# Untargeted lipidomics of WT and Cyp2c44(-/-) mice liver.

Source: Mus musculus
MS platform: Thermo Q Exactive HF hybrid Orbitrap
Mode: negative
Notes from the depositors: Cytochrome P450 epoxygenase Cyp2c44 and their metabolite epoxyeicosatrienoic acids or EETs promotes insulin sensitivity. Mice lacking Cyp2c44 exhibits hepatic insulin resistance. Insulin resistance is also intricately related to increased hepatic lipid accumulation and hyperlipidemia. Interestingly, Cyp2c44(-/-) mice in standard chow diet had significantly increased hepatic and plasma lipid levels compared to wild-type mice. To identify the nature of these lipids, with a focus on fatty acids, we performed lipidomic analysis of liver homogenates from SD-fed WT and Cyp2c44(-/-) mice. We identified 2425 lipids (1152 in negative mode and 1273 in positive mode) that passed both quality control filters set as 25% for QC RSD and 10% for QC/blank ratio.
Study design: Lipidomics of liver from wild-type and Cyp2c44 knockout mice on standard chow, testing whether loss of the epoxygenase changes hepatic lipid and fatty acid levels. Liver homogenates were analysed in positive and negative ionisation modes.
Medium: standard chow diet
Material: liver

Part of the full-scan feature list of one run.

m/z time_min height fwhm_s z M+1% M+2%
839.4879 7.25 2.3e7 4 1 54 16
367.2860 7.27 1.3e6 6 - - -
609.5101 7.27 1.2e6 6 1 42 -
551.4690 7.29 4.8e6 6 1 40 -
788.5101 7.29 1.8e6 5 1 45 12
467.3207 7.29 1.6e6 5 1 28 12
815.4888 7.30 5.9e6 7 1 49 16
923.5072 7.30 2.6e6 6 1 52 17
882.5522 7.30 2.1e6 7 1 49 -
917.5407 7.30 1.6e6 10 1 51 -
479.3207 7.30 1.5e6 6 1 26 -
922.6042 7.32 1.9e6 5 1 56 17
864.5421 7.32 1.3e6 5 - - -
834.5519 7.34 5.0e6 8 1 47 13
948.6192 7.34 2.1e6 5 1 53 -
865.5036 7.40 1.4e8 6 1 55 17
521.4578 7.40 1.4e6 7 1 32 -
589.3893 7.40 1.3e6 4 - - -
816.5407 7.42 2.4e6 5 1 45 -
776.4882 7.42 1.4e6 6 1 56 -
860.5677 7.44 8.9e6 5 1 51 23
750.5352 7.44 1.6e6 5 1 49 -
852.4836 7.46 1.5e6 5 1 54 -
818.5566 7.48 5.3e6 5 1 48 15
494.3621 7.48 2.2e6 6 1 29 -
523.4736 7.50 2.9e6 6 1 38 -
917.5406 7.50 2.0e6 7 1 52 -
844.5708 7.50 1.3e6 10 1 48 -
841.5037 7.52 2.7e7 5 1 54 16
867.5184 7.52 1.5e7 6 1 54 16
465.4316 7.52 1.0e7 6 1 32 -
791.4881 7.52 2.6e6 9 1 49 -
882.5511 7.52 1.5e6 9 - - -
535.4737 7.54 2.6e6 6 1 41 -
537.4897 7.54 2.0e6 5 1 35 -
858.5515 7.54 1.5e6 6 1 57 -
816.5412 7.55 2.8e6 6 - - -
899.5302 7.55 1.3e6 5 1 54 -
629.4207 7.55 1.3e6 5 - - -
699.4328 7.57 8.6e6 7 1 41 -
495.4425 7.57 6.5e6 5 1 34 7
817.5038 7.59 6.6e7 9 1 50 -
828.4826 7.59 2.8e6 5 1 54 -
624.4249 7.61 4.1e6 6 1 36 -
874.5822 7.61 3.4e6 6 1 51 15
764.5513 7.65 7.3e7 4 1 52 15
590.4460 7.65 2.7e7 4 1 35 7
651.4478 7.65 3.1e6 7 1 38 11
634.4722 7.65 2.2e6 5 - - -
867.5187 7.66 5.1e7 4 1 56 20
843.5190 7.66 3.5e7 5 1 52 15
901.5454 7.66 4.5e6 6 1 50 -
479.4472 7.66 3.3e6 4 1 35 -
917.5403 7.66 3.2e6 5 1 52 23
479.3568 7.66 3.0e6 4 1 32 -
383.1901 7.66 3.0e6 6 - - -
665.4273 7.66 2.2e6 5 1 37 -
865.5022 7.66 2.1e6 4 1 61 -
616.4617 7.66 1.7e6 6 1 34 -
767.4874 7.66 1.4e6 6 1 50 -
798.5297 7.66 1.3e6 6 1 51 -
231.9318 7.66 1.3e6 12 - - -
667.4428 7.66 1.2e6 21 1 45 13
793.5036 7.68 6.9e7 5 1 52 14
283.2646 7.68 2.1e7 4 1 18 -
866.5561 7.68 7.2e6 5 1 39 19
309.2806 7.68 5.9e6 4 - - -
842.5566 7.68 4.8e6 5 1 43 -
329.2704 7.68 3.4e6 4 1 19 -
593.5151 7.68 3.1e6 8 1 41 -
383.3537 7.68 2.7e6 5 1 31 -
929.5196 7.68 2.1e6 4 1 58 -
481.4633 7.68 1.3e6 5 1 36 -
819.5175 7.70 2.6e7 5 1 52 16
602.4461 7.70 1.3e7 4 1 35 -
743.4872 7.70 5.0e6 4 1 45 -
509.4577 7.70 4.4e6 4 1 38 -
814.5025 7.70 3.2e6 3 1 52 -
892.5731 7.70 1.5e6 4 1 50 -
894.5872 7.70 1.5e6 8 1 52 -
896.5449 7.70 1.4e6 4 1 61 -
950.6352 7.70 1.3e6 4 1 54 -
854.4987 7.72 3.1e7 5 1 55 16
560.4354 7.72 1.7e7 5 1 36 5
572.4353 7.72 3.8e6 6 1 34 -
826.5617 7.72 3.6e6 6 1 47 14
699.4327 7.74 2.1e7 6 1 44 12
683.4379 7.74 7.7e6 5 1 40 11
689.4042 7.74 4.3e6 5 1 40 33
716.4244 7.74 2.0e6 5 - - -
818.5562 7.74 1.6e6 10 - - -
887.5332 7.74 1.6e6 4 1 61 21
604.4617 7.76 2.5e7 9 1 37 8
769.5037 7.76 1.9e7 5 1 46 13
869.5345 7.76 7.7e6 6 1 56 16
778.5039 7.76 7.2e6 7 1 50 28
673.4095 7.76 1.6e6 5 - - -
862.5828 7.78 3.9e6 6 1 52 15
804.5196 7.78 3.5e6 6 1 48 -
846.5866 7.78 1.7e6 9 1 49 13
754.5039 7.78 1.3e6 6 1 48 -
905.5193 7.79 7.4e6 4 1 55 17
872.5457 7.79 6.2e6 6 1 53 16
808.4934 7.79 3.9e6 4 1 55 15
681.4223 7.79 2.7e6 9 1 41 -
806.5345 7.79 2.5e6 7 1 46 -
633.4371 7.79 2.2e6 9 1 41 -
901.5457 7.81 6.2e6 6 1 50 17
882.5511 7.81 1.5e6 4 1 56 -
397.3691 7.81 1.4e6 13 1 24 -
830.4985 7.83 2.3e7 6 1 52 16
922.5611 7.83 4.8e6 4 1 58 19
817.5040 7.83 1.3e6 6 1 55 -
866.5560 7.85 3.3e6 7 1 54 -
864.5406 7.85 1.4e6 4 1 44 -
819.5195 7.87 4.3e7 5 1 51 15
842.5559 7.87 3.2e6 5 1 48 -
784.4934 7.89 1.2e7 6 1 51 14
881.5193 7.89 7.2e6 6 1 54 16
845.5344 7.89 2.1e6 7 - - -
618.4772 7.91 6.4e6 8 1 39 9
917.5396 7.91 1.5e6 5 1 44 -
782.5351 7.91 1.5e6 10 1 42 13
574.4510 7.92 2.5e7 8 1 36 7
855.5034 7.92 7.7e6 5 1 53 -
834.5088 7.92 7.1e6 5 1 54 17
806.4985 7.92 7.0e6 5 1 50 13
565.5202 7.92 2.7e6 6 1 40 9
586.4509 7.92 1.2e6 6 1 34 -
898.5612 7.95 1.9e7 5 1 55 18
798.5302 7.95 5.7e6 7 1 48 13
734.4772 7.95 2.5e6 6 1 43 -
577.5200 7.95 1.6e6 6 1 36 -
579.5357 7.95 1.4e6 5 1 44 -
616.4616 7.95 1.3e6 8 1 37 -
776.4885 7.95 1.3e6 5 1 52 -
795.5194 7.96 1.2e7 5 1 50 14
822.5326 7.96 1.1e7 5 1 44 -
507.4784 7.96 8.8e6 5 1 35 -
848.5456 7.98 4.2e7 6 1 51 16
824.5457 7.98 3.5e7 4 1 50 14
537.4893 7.98 3.7e6 4 1 39 -
901.5442 7.98 2.7e6 6 1 56 -
780.4829 7.98 2.3e6 7 1 48 20
769.5032 8.02 1.5e7 6 1 48 -
771.5177 8.02 1.2e7 6 1 42 12
874.5612 8.04 9.3e7 5 1 55 17
816.5191 8.04 2.2e7 5 1 52 15
810.5088 8.04 1.6e7 5 1 52 15
842.5341 8.04 5.8e6 4 1 50 -
881.5185 8.06 2.8e7 6 1 51 16
652.4557 8.06 2.1e6 5 1 36 -
760.4931 8.08 6.3e7 6 1 47 14
736.4929 8.08 7.3e6 5 1 46 11
798.5310 8.08 5.2e6 5 1 48 13
907.5344 8.08 2.6e6 5 1 54 -
846.5299 8.08 1.8e6 9 - - -
521.4939 8.08 1.7e6 5 1 39 -
734.4771 8.08 1.6e6 5 1 49 -
790.5038 8.09 1.3e7 4 1 52 -
588.4665 8.09 5.0e6 4 1 33 7
900.5765 8.09 1.7e6 6 1 44 -
551.5049 8.09 1.2e6 4 1 43 -
806.4986 8.11 9.6e7 4 1 48 14
832.5137 8.11 1.2e7 4 1 51 15
804.5197 8.11 2.3e6 4 1 55 -
794.5063 8.11 1.5e6 6 - - -
786.5092 8.13 6.2e7 5 1 50 14
836.5456 8.13 1.2e7 5 1 50 16
818.5312 8.13 3.1e6 5 - - -
719.5351 8.13 1.9e6 5 - - -
1592.0705 8.13 1.3e6 3 1 86 -
850.5611 8.15 6.4e7 5 1 52 16
774.5304 8.15 8.2e6 6 1 46 13
820.5137 8.15 6.9e6 5 - - -
745.5509 8.15 5.6e6 6 1 44 11
862.5607 8.15 3.2e6 5 1 53 15
823.5513 8.17 1.4e6 6 - - -
857.5190 8.19 1.2e8 5 1 50 15
824.5462 8.19 5.2e7 5 1 50 -
883.5342 8.19 4.0e7 6 1 53 16
800.5460 8.19 3.6e7 8 1 47 13
673.5051 8.19 2.0e6 5 1 43 -
736.4930 8.21 1.1e7 5 1 45 13
768.5186 8.21 2.6e6 5 - - -
675.5203 8.21 1.5e6 5 - - -
766.5027 8.21 1.3e6 5 1 50 -
826.5609 8.23 8.9e7 5 1 50 14
782.4989 8.25 1.9e7 4 1 48 13
762.5080 8.25 1.3e7 4 1 47 13
808.5145 8.25 7.1e6 4 1 49 14
748.4927 8.25 5.5e6 4 1 47 14
838.5613 8.25 3.1e6 4 1 48 19
774.5069 8.25 1.8e6 3 1 50 -
607.5672 8.25 1.8e6 4 1 42 11
796.5149 8.25 1.3e6 4 - - -
822.5321 8.25 1.3e6 4 - - -
619.5669 8.25 1.2e6 4 1 40 -
833.5202 8.27 5.8e6 4 1 51 14
773.5346 8.27 1.3e6 8 - - -
850.5615 8.32 1.4e8 7 1 52 25
745.5039 8.32 2.0e6 6 1 48 13
876.5759 8.34 1.9e7 8 1 53 17
738.5085 8.34 1.3e7 5 1 46 12
736.4934 8.34 5.4e6 6 1 48 -
844.5514 8.34 4.7e6 5 1 52 14
789.5523 8.34 2.6e6 5 - - -
733.5510 8.34 1.6e6 5 1 49 -
808.5148 8.36 6.3e6 3 1 50 14
859.5338 8.36 5.7e6 5 1 51 15
790.5403 8.36 5.5e6 3 1 52 14
712.4929 8.36 5.0e6 5 1 42 11
871.5342 8.36 4.8e6 4 1 49 17
814.5621 8.36 3.9e6 3 1 51 35
885.5474 8.36 1.3e6 3 1 57 17
826.5617 8.40 1.4e8 6 1 50 15
206.6413 8.40 1.2e6 6 2 13 -
1570.0865 8.42 1.3e6 5 1 106 61
762.5089 8.44 9.2e7 9 1 47 -
788.5246 8.44 2.4e7 9 1 50 -
909.5505 8.44 1.1e7 5 1 55 18
776.5457 8.44 6.1e6 5 1 50 12
1544.0710 8.44 4.3e6 4 1 104 52
864.5762 8.44 4.0e6 8 1 53 -
820.5509 8.44 3.3e6 5 1 39 -
1526.0235 8.44 2.3e6 4 1 94 47
1520.0711 8.46 4.6e6 8 1 95 51
802.5612 8.48 8.4e7 7 1 49 14
834.5295 8.48 2.2e7 5 1 51 14
747.5667 8.48 3.6e6 6 1 45 14
1560.1229 8.48 3.4e6 6 1 94 47
885.5504 8.54 1.1e8 6 1 51 -
852.5767 8.54 2.3e6 5 1 56 -
829.5800 8.55 6.7e6 6 1 29 6
738.5089 8.57 4.1e7 4 1 47 -
840.5759 8.57 3.6e6 4 1 48 -
797.6050 8.57 2.4e6 4 1 46 -
878.5928 8.59 6.5e7 5 1 56 17
810.5298 8.59 4.1e7 5 1 50 14
861.5509 8.59 2.4e7 5 1 56 18
773.5339 8.59 1.3e7 5 1 50 14
776.5229 8.59 7.3e6 5 1 52 20
740.5238 8.61 7.1e7 5 1 45 12
764.5231 8.61 4.0e7 9 1 46 19
746.5135 8.61 2.2e7 4 1 49 -
911.5655 8.61 5.4e6 4 1 51 18
772.5292 8.61 4.0e6 5 - - -
848.5449 8.61 3.8e6 4 1 53 22
760.5134 8.61 1.4e6 3 - - -
621.5821 8.61 1.2e6 4 1 35 -
714.5085 8.62 1.7e8 4 1 44 11
887.5656 8.62 8.1e7 4 1 52 16
786.5297 8.62 2.7e7 4 1 47 -
799.5501 8.62 4.2e6 4 1 62 24
1548.1017 8.62 2.8e6 4 1 100 -
761.5357 8.62 2.3e6 3 - - -
1430.0248 8.62 2.0e6 4 1 84 -
826.5671 8.62 1.7e6 5 1 28 -
1456.0392 8.62 1.5e6 4 1 83 38
749.5813 8.62 1.3e6 4 1 44 -
899.5655 8.64 1.7e7 4 1 53 17
816.5779 8.64 1.1e7 3 1 52 26
568.4943 8.64 1.7e6 4 1 40 -
761.5821 8.64 1.4e6 3 - - -
748.5281 8.66 7.9e6 7 1 50 13
752.5242 8.66 4.9e6 5 1 51 13
881.6071 8.66 4.7e6 8 1 31 8
1524.1028 8.66 1.2e6 8 1 90 -
854.5927 8.68 1.2e8 5 1 52 16
722.5135 8.68 9.4e6 5 1 46 11
804.5766 8.70 6.6e7 6 1 49 14
778.5622 8.72 1.4e7 6 1 48 12
1550.1177 8.72 3.3e6 5 1 103 -
1564.1540 8.72 2.1e6 5 1 94 47
790.5405 8.74 6.8e7 6 1 50 15
1582.0858 8.74 1.4e6 5 1 94 54
1590.1680 8.74 1.3e6 5 1 95 42
830.5924 8.76 8.3e7 5 1 51 15
1576.1330 8.76 3.0e6 5 1 97 59
728.5237 8.76 1.4e6 5 1 47 12
775.5968 8.78 5.0e6 4 1 48 -
1552.1317 8.78 4.4e6 5 1 93 47
582.5102 8.80 1.8e7 4 1 39 8
766.5402 8.82 1.7e8 6 1 48 -
856.6079 8.82 1.4e7 7 1 51 -
1534.0869 8.82 8.6e6 6 1 100 52
868.6080 8.82 1.5e6 5 1 53 -
1484.0722 8.82 1.3e6 5 1 102 -
716.5243 8.83 1.8e7 4 1 44 11
774.5442 8.83 8.9e6 5 1 56 -
788.5447 8.83 7.0e6 5 1 47 -
1510.0870 8.83 4.4e6 4 1 91 59
805.5560 8.83 1.4e6 4 1 31 -
742.5407 8.85 1.2e8 5 1 46 12
1486.0859 8.85 4.3e6 4 1 84 -
818.5932 8.85 3.7e6 4 1 50 -
1185.7361 8.85 3.1e6 5 1 67 23
906.6241 8.85 2.0e6 4 1 62 -
844.6082 8.87 7.9e6 5 1 50 15
790.5978 8.87 6.5e6 6 1 48 -
762.5667 8.87 1.4e6 5 1 40 -
840.6133 8.87 1.2e6 5 1 44 -
768.5537 8.89 4.3e7 6 1 47 13
776.5598 8.89 1.3e7 6 1 52 -
780.5548 8.89 1.2e7 5 1 52 14
764.5824 8.89 6.9e6 5 1 48 -
584.5260 8.89 5.2e6 5 1 43 9
633.6190 8.89 4.8e6 5 1 46 15
777.6121 8.89 2.2e6 5 1 46 -
663.6297 8.89 1.4e6 6 1 46 11
1520.1049 8.89 1.2e6 6 1 80 49
750.5453 8.91 5.0e7 6 1 48 15
882.6237 8.91 1.1e7 5 1 54 19
730.5405 8.91 4.4e6 5 1 45 10
820.5844 8.91 3.5e6 8 1 34 -
789.6133 8.91 3.5e6 5 - - -
596.5261 8.91 2.3e6 5 1 43 -
816.6127 8.91 1.9e6 5 1 51 -
832.6084 8.93 9.1e7 5 1 50 15
700.5292 8.93 7.0e6 5 1 45 28
806.5930 8.95 3.4e7 5 1 48 14
756.5557 8.95 5.0e6 5 1 48 14
858.6235 8.96 1.7e7 7 1 56 17
726.5453 8.96 9.8e6 4 1 45 -
663.5211 8.96 2.9e6 4 1 43 -
637.5052 8.96 2.0e6 4 1 44 -
842.5916 8.96 1.5e6 5 1 50 -
794.5719 8.98 2.4e7 8 1 50 16
855.6605 8.98 2.4e7 4 1 54 16
728.5595 8.98 4.3e6 4 1 46 10
828.5934 8.98 2.9e6 4 - - -
816.5771 8.98 2.1e6 4 1 51 -
1187.7518 8.98 1.7e6 5 1 64 28
892.6451 8.98 1.3e6 4 1 51 -
829.6452 9.00 2.7e7 6 1 52 15
803.6290 9.02 4.9e7 5 1 49 14
744.5562 9.02 4.5e7 5 1 47 12
802.5770 9.02 1.0e7 5 1 54 -
718.5402 9.02 5.5e6 5 1 48 11
662.5733 9.02 4.3e6 7 1 46 12
1482.9048 9.02 1.5e6 5 1 77 40
610.5418 9.04 3.6e7 5 1 41 10
770.5718 9.04 2.1e7 6 1 47 13
778.5768 9.04 1.6e7 8 1 51 -
636.5573 9.04 1.1e7 5 1 41 9
688.5890 9.04 4.0e6 6 1 48 12
846.6239 9.04 3.3e6 5 1 49 14
745.7083 9.04 1.6e6 6 1 59 -
733.7084 9.04 1.4e6 10 1 50 19
747.7235 9.04 1.2e6 6 1 56 26
804.5916 9.06 8.0e6 6 1 49 -
875.6869 9.06 5.1e6 5 1 54 17
800.6276 9.06 1.8e6 5 1 54 -
820.6099 9.06 1.6e6 6 1 51 99
868.6453 9.06 1.5e6 5 1 45 -
843.6608 9.07 3.3e7 4 1 52 15
849.6708 9.07 6.2e6 4 1 53 18
705.6772 9.07 4.6e6 6 1 50 13
762.5090 9.07 1.3e6 15 1 48 28
797.5890 9.07 1.3e6 10 - - -
792.6146 9.09 4.1e6 4 1 50 -
758.5721 9.09 1.9e6 5 1 47 14
817.6456 9.11 4.8e7 5 1 51 14
675.6661 9.11 1.1e7 4 1 48 15
1024.7386 9.11 2.0e6 4 1 65 -
910.6557 9.11 1.3e6 4 1 61 -
860.6395 9.13 1.1e7 4 1 53 16
612.5574 9.13 1.0e7 4 1 44 10
728.5610 9.13 8.1e6 4 1 46 -
676.5891 9.13 6.2e6 4 1 46 11
650.5732 9.13 6.0e6 4 1 44 10
689.5366 9.13 4.8e6 4 1 47 12
719.6931 9.13 2.6e6 4 1 55 -
656.5837 9.13 1.7e6 4 1 44 -
886.6557 9.13 1.7e6 6 1 58 -
1016.7271 9.13 1.5e6 4 1 54 21
624.5575 9.15 1.3e7 4 1 42 10
834.6253 9.15 4.2e6 4 1 53 14
689.6816 9.15 2.3e6 4 1 49 -
754.5768 9.15 2.1e6 6 1 44 -
665.5370 9.15 1.9e6 4 1 46 -
775.7551 9.15 1.5e6 4 1 51 14
639.5211 9.15 1.3e6 4 - - -
857.6764 9.17 1.2e8 5 1 54 16
797.6523 9.17 1.3e6 5 1 56 15
772.5870 9.21 3.8e6 5 1 51 12
831.6613 9.23 1.4e8 6 1 52 15
690.6039 9.23 4.5e7 5 1 49 12
854.6722 9.23 2.3e6 5 1 53 15
771.6317 9.23 1.9e6 6 1 46 10
664.5884 9.24 6.2e7 5 1 46 11
828.6593 9.24 8.8e6 5 1 58 16
743.6078 9.24 1.8e6 6 1 42 10
1000.7390 9.24 1.2e6 5 1 62 -
638.5728 9.26 3.7e7 5 1 43 10
877.7020 9.26 4.9e6 5 1 53 15
871.6912 9.26 3.3e6 5 1 52 16
747.7243 9.26 1.6e6 7 1 54 -
785.6511 9.28 1.3e6 6 1 53 -
845.6767 9.30 1.1e8 6 1 53 15
